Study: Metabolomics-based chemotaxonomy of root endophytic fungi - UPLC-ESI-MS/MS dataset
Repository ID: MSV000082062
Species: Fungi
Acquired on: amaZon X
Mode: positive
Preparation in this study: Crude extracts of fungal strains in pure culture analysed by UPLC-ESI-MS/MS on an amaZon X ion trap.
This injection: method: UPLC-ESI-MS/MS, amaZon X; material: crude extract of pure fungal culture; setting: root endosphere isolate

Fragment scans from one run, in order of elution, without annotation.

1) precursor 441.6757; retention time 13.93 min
175.122/96 287.143/85 325.139/94 344.294/105 370.210/139 395.310/106 405.190/84 423.319/188 424.259/999 425.313/203

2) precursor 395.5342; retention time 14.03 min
251.185/226 269.186/365 271.152/133 293.162/544 307.168/190 311.203/869 312.239/198 325.171/196 377.292/999 378.295/249

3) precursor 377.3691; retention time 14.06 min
183.112/147 251.172/482 252.105/121 253.180/262 269.236/95 283.233/144 293.170/999 294.146/220 297.228/107 307.202/201

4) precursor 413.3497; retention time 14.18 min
171.025/86 175.132/36 189.021/102 240.051/36 301.084/999 302.159/112 393.326/99 394.291/34 395.274/32 396.200/184

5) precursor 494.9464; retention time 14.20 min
270.302/999 283.093/294 305.139/195 367.167/262 381.154/227 395.165/165 449.173/308 477.393/210 478.373/160 479.273/188

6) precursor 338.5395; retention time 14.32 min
111.129/66 121.113/74 149.169/143 163.173/92 177.135/64 254.257/61 303.299/900 304.279/239 321.283/999 322.294/192

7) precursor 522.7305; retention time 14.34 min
270.326/849 271.322/173 296.275/37 298.354/999 299.374/204 300.317/35 517.234/22 518.397/21

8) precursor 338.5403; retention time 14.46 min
135.159/374 142.099/107 151.101/172 158.949/90 163.158/142 171.055/93 219.270/240 303.289/571 304.345/91 321.283/999

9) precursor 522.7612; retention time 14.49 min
268.231/180 270.318/800 271.122/121 271.339/163 296.305/152 298.356/999 299.352/379 321.334/117 463.327/186 479.293/117

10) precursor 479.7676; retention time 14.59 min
197.052/999 198.082/212 215.142/206 323.116/188 353.225/277 447.178/241 462.085/179 463.325/188 469.803/190 471.699/286

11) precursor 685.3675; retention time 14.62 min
405.165/100 410.160/999 411.083/115 513.308/106 515.338/98 566.273/89 640.323/114 665.506/112 669.402/97 683.364/140

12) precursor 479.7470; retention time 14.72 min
197.050/556 239.067/429 253.147/428 283.147/595 337.022/486 349.051/433 349.229/551 436.490/432 460.307/999 463.278/910

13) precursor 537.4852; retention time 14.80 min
197.065/177 213.120/75 239.077/45 255.138/999 256.128/151 479.452/28 490.868/62 491.336/467 492.372/168 501.386/27

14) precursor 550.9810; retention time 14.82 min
177.053/120 287.019/91 298.339/721 299.355/185 393.072/108 425.196/134 532.376/92 533.308/103 534.898/132 535.389/999

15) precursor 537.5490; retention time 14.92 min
197.106/202 198.051/31 213.110/128 255.113/999 256.200/77 298.866/23 425.132/30 491.360/72 497.297/62 519.425/29

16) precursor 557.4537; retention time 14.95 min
248.991/286 309.053/295 371.245/999 428.242/305 431.127/257 458.265/367 470.214/233 513.178/487 521.357/368 541.345/509

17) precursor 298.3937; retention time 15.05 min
157.116/529 199.991/999 202.115/280 219.120/288 251.177/308 256.991/456 261.147/695 279.164/699 280.178/274

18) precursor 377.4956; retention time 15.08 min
157.057/538 159.112/818 195.075/252 197.049/438 199.178/205 251.128/304 253.161/320 254.092/236 293.138/999 294.133/300

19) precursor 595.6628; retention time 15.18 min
213.043/34 255.101/280 256.167/45 271.125/147 313.147/999 314.182/197 495.209/21 509.239/33 549.200/30 576.482/20

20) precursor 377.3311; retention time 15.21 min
157.143/218 183.073/161 197.153/176 223.112/152 249.091/224 251.150/999 253.162/308 293.187/946 294.227/212 307.193/228

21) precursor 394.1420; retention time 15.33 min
134.113/999 135.087/115 173.079/334 174.086/66 213.039/96 282.145/71 322.207/267 323.235/366 324.216/90 375.241/63

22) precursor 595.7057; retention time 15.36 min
213.055/54 255.117/324 271.147/266 313.169/999 314.134/132 469.108/74 509.220/85 524.311/50 576.376/147 577.278/149

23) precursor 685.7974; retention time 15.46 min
251.053/303 255.272/295 326.189/841 327.115/395 495.229/460 553.397/343 582.334/308 596.262/309 640.183/999 671.585/333

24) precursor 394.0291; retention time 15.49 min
134.070/211 173.109/141 199.121/162 267.145/403 268.160/999 269.137/517 309.177/180 323.165/160 335.245/154 375.296/129

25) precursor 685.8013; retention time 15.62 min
279.179/815 375.179/928 388.178/490 410.101/675 429.288/958 431.115/531 639.223/689 640.213/999 641.300/784 668.477/884

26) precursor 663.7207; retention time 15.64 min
336.164/155 495.260/353 496.279/267 543.316/323 544.339/95 549.197/146 551.243/999 552.273/305 607.275/898 608.286/302

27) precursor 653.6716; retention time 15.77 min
214.165/306 313.206/647 317.124/807 329.182/415 371.230/999 372.293/591 373.183/809 599.561/646 609.022/220 635.110/322

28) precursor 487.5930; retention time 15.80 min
165.114/62 305.041/157 306.074/130 315.085/116 400.116/64 442.146/132 445.226/999 446.317/192 447.275/61 468.400/97

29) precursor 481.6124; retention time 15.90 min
283.140/22 325.129/208 326.158/49 355.210/999 356.180/232 357.181/37 453.243/27

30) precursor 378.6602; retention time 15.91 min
157.116/315 159.120/410 171.104/360 185.146/216 199.119/274 251.127/324 253.163/999 293.213/903 295.156/613 309.250/582

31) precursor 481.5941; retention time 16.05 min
239.039/82 283.034/200 325.230/275 355.206/999 356.143/330 371.257/72 435.231/57 453.272/45 464.260/43 465.272/107

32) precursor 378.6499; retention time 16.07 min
157.070/390 159.115/536 171.132/458 199.084/357 239.149/375 253.101/999 267.063/428 293.203/612 295.214/776 309.187/489

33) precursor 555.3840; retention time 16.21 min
283.034/61 327.077/177 371.180/107 421.209/61 461.362/222 483.278/57 519.338/999 520.350/198 521.419/84 538.169/87

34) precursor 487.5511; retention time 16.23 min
188.147/72 305.117/197 315.084/80 414.053/56 429.227/95 441.233/52 442.313/56 444.138/48 445.249/999 446.193/156

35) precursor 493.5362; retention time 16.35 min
269.097/138 381.240/999 382.234/180 383.232/23

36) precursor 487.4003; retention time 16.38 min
305.051/209 315.082/154 383.085/59 441.049/122 441.207/75 445.225/999 446.182/140 446.393/52 447.227/59 471.304/68

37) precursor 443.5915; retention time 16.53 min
233.009/626 261.184/984 270.156/794 276.147/677 315.116/656 333.112/911 339.108/659 421.710/590 425.258/874 426.179/999

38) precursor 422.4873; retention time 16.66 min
134.110/363 148.105/180 195.073/213 296.115/84 323.121/54 336.260/999 337.229/451 350.206/143 351.260/76 377.233/93

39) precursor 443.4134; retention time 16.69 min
261.127/999 262.039/542 271.167/854 338.384/689 345.147/473 396.835/516 399.234/672 403.263/494 424.240/818 425.116/761

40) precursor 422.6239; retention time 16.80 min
134.120/185 148.031/73 195.108/90 322.193/119 323.199/48 336.228/999 337.226/365 350.260/77 351.247/90 377.266/48

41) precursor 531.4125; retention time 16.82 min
255.105/482 305.053/324 349.033/999 358.994/414 363.367/328 449.272/449 485.234/679 487.197/302 487.897/343 489.282/293

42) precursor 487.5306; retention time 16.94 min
228.209/98 305.079/155 307.147/154 418.053/82 440.899/76 441.187/120 441.330/93 442.998/98 445.261/999 446.252/358

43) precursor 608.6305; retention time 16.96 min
355.009/610 360.897/350 403.178/523 429.145/446 463.365/418 495.163/999 533.209/356 537.209/358 550.563/513 565.367/393

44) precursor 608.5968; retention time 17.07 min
313.210/416 342.147/531 355.148/564 462.397/429 529.210/783 564.241/532 580.054/459 590.210/439 591.178/999 592.143/587

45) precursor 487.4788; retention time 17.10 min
305.058/172 305.365/134 314.957/62 315.206/175 429.349/92 441.298/115 443.242/60 445.184/999 446.229/306 471.265/137

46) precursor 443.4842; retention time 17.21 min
188.928/308 260.996/999 263.171/462 337.062/309 398.247/460 403.081/387 407.120/318 425.036/432 425.317/454 428.991/316

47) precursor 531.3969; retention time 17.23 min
349.163/999 403.307/295 411.288/294 433.272/327 443.335/309 485.220/379 486.272/438 487.283/478 489.160/608 510.087/318

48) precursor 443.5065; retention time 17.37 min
198.866/440 245.119/400 263.302/735 270.053/412 299.366/569 319.113/448 337.053/999 363.153/421 373.459/456 399.237/422

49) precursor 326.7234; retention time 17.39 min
184.133/851 197.022/470 210.053/447 244.272/999 251.054/801 257.053/466 286.990/409 300.118/664 305.226/871 307.022/446

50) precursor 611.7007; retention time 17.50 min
183.065/858 185.060/338 245.054/343 252.147/309 269.112/438 270.200/327 281.177/311 338.283/304 355.100/999 462.085/269

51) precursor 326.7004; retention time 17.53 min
186.174/999 261.115/54 265.209/185 266.147/242 271.130/210 271.991/140 283.053/79 291.991/69 299.085/94 300.116/75

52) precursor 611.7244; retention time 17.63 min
354.974/999 361.085/281 429.200/313 430.243/287 553.241/227 555.179/225 562.150/237 567.234/246 571.678/280 575.356/269

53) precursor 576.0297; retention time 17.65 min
265.231/717 350.147/607 366.303/419 393.239/999 436.878/411 455.363/618 461.184/508 490.241/448 513.179/429 539.105/475

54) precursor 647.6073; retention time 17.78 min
235.048/147 291.081/108 329.130/227 347.154/160 385.186/377 386.251/77 441.265/999 442.278/247 591.323/526 592.353/210

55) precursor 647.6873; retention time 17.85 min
235.067/89 291.111/158 329.103/118 347.122/127 385.192/359 441.256/999 442.299/236 591.363/508 591.775/80 592.285/281

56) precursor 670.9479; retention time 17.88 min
434.689/999 435.184/400 435.677/441 436.154/232 570.692/293 571.199/227 571.724/135 659.908/160 660.305/149 660.991/138

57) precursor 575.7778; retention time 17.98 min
326.199/580 355.032/865 373.225/559 386.241/999 478.262/678 496.278/735 516.221/874 529.864/570 558.684/843 559.504/673

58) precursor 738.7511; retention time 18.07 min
236.142/225 456.332/999 457.356/367 474.315/417 482.370/467 500.361/141 558.508/268 559.477/142 599.376/122 716.708/109

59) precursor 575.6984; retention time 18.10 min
301.178/563 340.152/696 397.084/534 477.183/764 501.435/490 533.055/520 544.118/626 553.147/999 556.475/741 557.312/689

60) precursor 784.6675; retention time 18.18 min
514.272/588 660.147/514 666.336/496 703.647/999 715.493/752 719.616/694 746.242/520 747.147/600 771.523/991 776.961/560

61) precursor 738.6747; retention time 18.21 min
236.078/237 456.346/999 457.360/440 474.280/478 474.581/191 482.239/194 482.434/184 558.461/236 560.644/145 666.303/129

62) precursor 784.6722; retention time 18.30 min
370.866/876 457.805/686 613.331/622 685.247/723 720.023/499 745.147/525 766.867/632 774.210/962 775.804/999 782.628/619

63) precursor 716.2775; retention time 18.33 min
365.934/64 409.082/48 566.951/61 575.463/999 576.365/336 576.556/130 668.315/143 669.307/61 696.667/134 697.606/80

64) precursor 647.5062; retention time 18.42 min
235.023/173 329.049/154 385.243/130 423.102/135 441.214/999 442.073/140 546.817/149 552.678/131 566.180/210 591.265/294

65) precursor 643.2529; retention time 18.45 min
319.866/476 447.053/453 523.735/397 553.242/425 553.743/649 570.092/447 593.226/494 597.682/528 618.227/421 633.366/999

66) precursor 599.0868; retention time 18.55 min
338.116/474 496.051/555 517.147/652 517.392/579 518.053/484 519.305/923 526.178/494 554.070/999 555.057/666 556.963/911

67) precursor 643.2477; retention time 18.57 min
472.140/999 496.553/652 519.872/547 536.148/647 544.630/615 582.584/781 602.054/498 623.616/923 624.897/551 630.334/865

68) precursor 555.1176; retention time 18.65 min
326.058/520 326.194/329 455.235/398 459.804/392 501.762/372 511.554/528 524.113/342 524.772/446 536.928/341 539.196/999

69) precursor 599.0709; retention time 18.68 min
232.802/972 383.289/643 509.022/623 519.396/742 522.803/735 535.303/869 574.116/727 579.802/663 597.180/999 597.357/882

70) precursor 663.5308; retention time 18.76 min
399.147/230 495.284/308 543.174/256 543.388/443 551.264/876 552.331/432 607.301/999 644.037/221 650.086/275 661.835/333

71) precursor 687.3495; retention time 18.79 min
559.679/935 601.866/589 605.291/787 608.241/604 641.471/543 644.178/576 645.208/678 651.116/552 667.930/999 670.272/778

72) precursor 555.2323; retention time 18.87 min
381.240/564 383.834/529 458.084/822 462.687/999 465.334/655 470.710/840 502.023/583 508.123/493 515.576/531 518.991/841

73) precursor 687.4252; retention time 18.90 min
334.303/597 588.681/449 619.616/999 624.337/456 625.084/551 632.085/459 643.431/651 658.702/490 669.307/963 672.431/999

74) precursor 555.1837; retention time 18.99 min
244.116/482 245.051/387 326.251/419 326.837/487 328.115/413 490.866/612 509.710/557 528.245/999 536.053/397 546.178/404
